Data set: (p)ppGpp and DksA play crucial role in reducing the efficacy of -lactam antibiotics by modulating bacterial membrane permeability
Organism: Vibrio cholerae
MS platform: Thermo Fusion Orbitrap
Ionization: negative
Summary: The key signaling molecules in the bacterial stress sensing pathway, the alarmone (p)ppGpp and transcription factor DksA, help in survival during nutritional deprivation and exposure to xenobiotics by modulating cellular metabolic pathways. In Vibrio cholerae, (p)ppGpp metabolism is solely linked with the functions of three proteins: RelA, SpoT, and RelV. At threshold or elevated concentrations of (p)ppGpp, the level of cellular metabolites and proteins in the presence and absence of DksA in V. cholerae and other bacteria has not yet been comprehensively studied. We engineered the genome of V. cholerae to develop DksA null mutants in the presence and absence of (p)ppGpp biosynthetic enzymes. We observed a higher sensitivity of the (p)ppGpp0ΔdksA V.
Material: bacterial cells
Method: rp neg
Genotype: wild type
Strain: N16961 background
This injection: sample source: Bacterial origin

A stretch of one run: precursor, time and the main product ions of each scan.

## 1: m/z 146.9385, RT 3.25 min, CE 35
"61.988","999"

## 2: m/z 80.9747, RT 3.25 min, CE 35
"52.000","917" | "53.164","927" | "54.111","999" | "54.187","885" | "70.743","957"

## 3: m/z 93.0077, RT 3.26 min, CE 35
"51.165","978" | "52.305","983" | "52.661","988" | "62.171","892" | "66.018","999"

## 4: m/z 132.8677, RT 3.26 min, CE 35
"51.839","271" | "51.932","273" | "58.812","360" | "65.308","277" | "96.289","313" | "106.109","279" | "116.231","295" | "127.643","282" | "132.867","999"

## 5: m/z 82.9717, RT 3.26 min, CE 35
"58.854","916" | "67.371","900" | "79.646","999"

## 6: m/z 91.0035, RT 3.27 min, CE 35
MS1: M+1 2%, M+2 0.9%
"52.765","898" | "61.581","751" | "65.792","736" | "69.387","999" | "69.893","796" | "72.643","764" | "80.242","919" | "88.800","929"

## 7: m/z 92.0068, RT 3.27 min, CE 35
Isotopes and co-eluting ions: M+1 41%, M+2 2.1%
"53.015","891" | "57.602","819" | "74.992","999" | "84.880","899"

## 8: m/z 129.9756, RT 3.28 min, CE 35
"61.988","999" | "76.906","18" | "98.130","20" | "109.980","17" | "114.005","17"

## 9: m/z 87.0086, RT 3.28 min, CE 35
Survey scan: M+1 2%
"64.856","818" | "67.065","999" | "69.715","821" | "70.617","889" | "76.830","788" | "77.238","770"

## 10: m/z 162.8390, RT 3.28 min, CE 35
"56.820","223" | "60.877","216" | "77.228","260" | "83.366","205" | "95.323","219" | "97.803","206" | "158.823","233" | "162.839","999"

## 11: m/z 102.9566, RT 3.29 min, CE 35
"51.160","813" | "58.798","999" | "63.651","756" | "86.124","845" | "94.037","837"

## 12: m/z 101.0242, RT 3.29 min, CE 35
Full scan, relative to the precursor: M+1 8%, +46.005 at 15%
"51.953","689" | "57.034","999" | "58.077","784" | "94.896","839"

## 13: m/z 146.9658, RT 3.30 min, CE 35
"61.988","999"

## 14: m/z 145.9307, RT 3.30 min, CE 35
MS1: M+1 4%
"52.631","444" | "60.647","402" | "61.988","999" | "73.258","472" | "82.573","476" | "87.270","494" | "126.934","424"

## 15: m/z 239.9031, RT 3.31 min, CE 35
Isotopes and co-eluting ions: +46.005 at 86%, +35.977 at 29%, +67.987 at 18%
"73.103","730" | "92.974","726" | "97.933","795" | "106.019","761" | "106.043","847" | "133.991","999" | "176.073","785"

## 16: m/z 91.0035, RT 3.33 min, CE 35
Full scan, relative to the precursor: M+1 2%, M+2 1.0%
"50.085","749" | "50.355","909" | "50.642","815" | "52.120","857" | "52.844","818" | "55.720","860" | "56.128","769" | "67.554","999"

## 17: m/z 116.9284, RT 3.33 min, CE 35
"73.029","135" | "82.937","39" | "99.926","999" | "116.928","729"

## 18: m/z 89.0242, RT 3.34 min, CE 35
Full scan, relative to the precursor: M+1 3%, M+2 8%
"56.416","109" | "58.590","131" | "80.733","99" | "82.077","94" | "89.024","999"

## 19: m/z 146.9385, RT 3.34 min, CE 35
"61.988","999"

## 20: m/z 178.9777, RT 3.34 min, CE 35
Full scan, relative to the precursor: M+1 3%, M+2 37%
"51.064","116" | "76.936","111" | "90.998","999" | "134.987","712"

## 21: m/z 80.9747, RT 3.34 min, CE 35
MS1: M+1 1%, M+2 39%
"60.511","877" | "67.421","968" | "73.828","929" | "74.282","999"

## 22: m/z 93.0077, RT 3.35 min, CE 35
"55.870","810" | "58.771","894" | "59.875","999" | "65.614","922" | "74.658","805" | "79.466","811" | "79.604","895"

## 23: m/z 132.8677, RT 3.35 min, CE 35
"57.041","194" | "74.893","206" | "87.008","337" | "132.867","999"

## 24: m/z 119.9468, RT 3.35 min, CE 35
"51.448","116" | "59.744","112" | "61.988","999" | "68.416","117" | "70.120","113" | "70.525","151" | "71.727","113" | "81.880","115" | "87.341","109" | "103.571","141" | "105.517","118"

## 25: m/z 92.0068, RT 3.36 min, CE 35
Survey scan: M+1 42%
"51.940","822" | "53.177","999" | "54.129","859" | "64.596","882" | "71.672","769" | "83.663","808"

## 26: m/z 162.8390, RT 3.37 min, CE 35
"50.976","200" | "61.988","234" | "84.005","247" | "162.839","999"

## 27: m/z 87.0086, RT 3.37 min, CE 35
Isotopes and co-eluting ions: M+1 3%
"51.913","990" | "58.724","996" | "66.686","912" | "70.149","967" | "70.224","810" | "87.008","999"

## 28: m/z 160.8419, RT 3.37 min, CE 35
"50.471","178" | "57.993","158" | "59.766","138" | "61.342","130" | "62.325","160" | "82.428","141" | "104.986","168" | "160.842","999"

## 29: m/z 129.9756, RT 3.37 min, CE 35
"53.063","18" | "56.586","17" | "56.687","19" | "61.988","999" | "62.414","18" | "93.599","21" | "100.514","20" | "106.780","20"

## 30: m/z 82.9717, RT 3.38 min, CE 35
"60.748","691" | "67.038","745" | "67.134","999"

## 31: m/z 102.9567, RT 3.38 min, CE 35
"55.029","908" | "55.442","956" | "57.448","948" | "58.792","832" | "66.218","999" | "68.196","749" | "70.262","926" | "99.845","955"

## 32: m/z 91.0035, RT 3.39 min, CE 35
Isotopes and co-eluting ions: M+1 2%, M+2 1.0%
"56.319","999" | "58.608","862" | "59.468","906" | "65.587","865" | "84.422","983"

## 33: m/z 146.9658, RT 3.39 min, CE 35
"61.988","999"

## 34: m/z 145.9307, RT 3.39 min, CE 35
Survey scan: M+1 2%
"59.013","734" | "61.988","999" | "64.969","630" | "70.149","617" | "78.861","620" | "83.492","609" | "88.347","620" | "129.744","557"

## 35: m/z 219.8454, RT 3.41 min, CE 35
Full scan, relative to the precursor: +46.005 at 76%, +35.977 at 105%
"54.989","458" | "101.941","535" | "129.867","999" | "146.009","405" | "169.066","468"

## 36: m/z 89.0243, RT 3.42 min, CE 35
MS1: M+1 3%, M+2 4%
"50.128","109" | "54.356","116" | "57.048","112" | "57.093","124" | "63.300","123" | "64.333","116" | "65.008","120" | "67.619","113" | "74.608","100" | "85.304","105" | "89.024","999"

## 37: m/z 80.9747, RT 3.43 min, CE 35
"52.158","999" | "54.295","819"

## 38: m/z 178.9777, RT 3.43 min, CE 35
"51.974","129" | "59.045","126" | "84.075","153" | "87.867","117" | "90.998","999" | "134.988","938"

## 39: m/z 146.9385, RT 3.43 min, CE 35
"61.988","999"

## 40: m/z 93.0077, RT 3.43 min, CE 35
"51.609","951" | "54.544","932" | "58.672","962" | "82.569","924" | "90.777","999"

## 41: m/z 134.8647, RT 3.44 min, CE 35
"54.964","138" | "89.024","999" | "134.865","480"

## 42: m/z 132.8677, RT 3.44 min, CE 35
"63.970","322" | "87.008","462" | "125.831","265" | "132.867","999"

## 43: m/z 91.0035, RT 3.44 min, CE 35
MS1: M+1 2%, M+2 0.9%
"52.462","660" | "55.715","840" | "58.037","999" | "58.629","724" | "63.883","883" | "75.218","808"

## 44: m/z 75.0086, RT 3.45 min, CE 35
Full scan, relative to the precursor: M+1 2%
"52.926","86" | "54.641","90" | "56.137","82" | "56.700","92" | "60.917","90" | "75.008","999"

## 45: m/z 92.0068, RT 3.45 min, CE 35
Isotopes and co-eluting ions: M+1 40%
"51.356","813" | "51.408","907" | "55.617","945" | "67.095","966" | "67.185","999" | "70.202","813" | "72.835","816" | "75.253","934" | "89.137","952"

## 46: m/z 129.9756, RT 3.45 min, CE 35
"53.807","19" | "53.906","19" | "54.268","17" | "58.430","18" | "61.988","999" | "64.628","17" | "64.672","19" | "68.257","17" | "68.288","19" | "76.230","21" | "83.082","20" | "99.492","19" | "115.164","21"

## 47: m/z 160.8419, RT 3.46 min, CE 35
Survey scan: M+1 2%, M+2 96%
"59.177","202" | "60.234","225" | "67.397","233" | "68.331","208" | "71.144","198" | "72.488","206" | "77.313","197" | "79.026","228" | "80.648","234" | "141.361","201" | "160.842","999"

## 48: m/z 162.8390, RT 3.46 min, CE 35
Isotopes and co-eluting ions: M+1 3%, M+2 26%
"53.905","174" | "111.906","148" | "118.992","192" | "162.839","999"

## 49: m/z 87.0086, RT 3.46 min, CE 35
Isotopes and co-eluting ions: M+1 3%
"57.908","882" | "61.367","878" | "62.916","999" | "63.649","840"

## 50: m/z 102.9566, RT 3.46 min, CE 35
"61.982","840" | "65.898","999" | "89.049","892" | "98.081","883"

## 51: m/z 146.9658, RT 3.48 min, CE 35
"61.988","999"
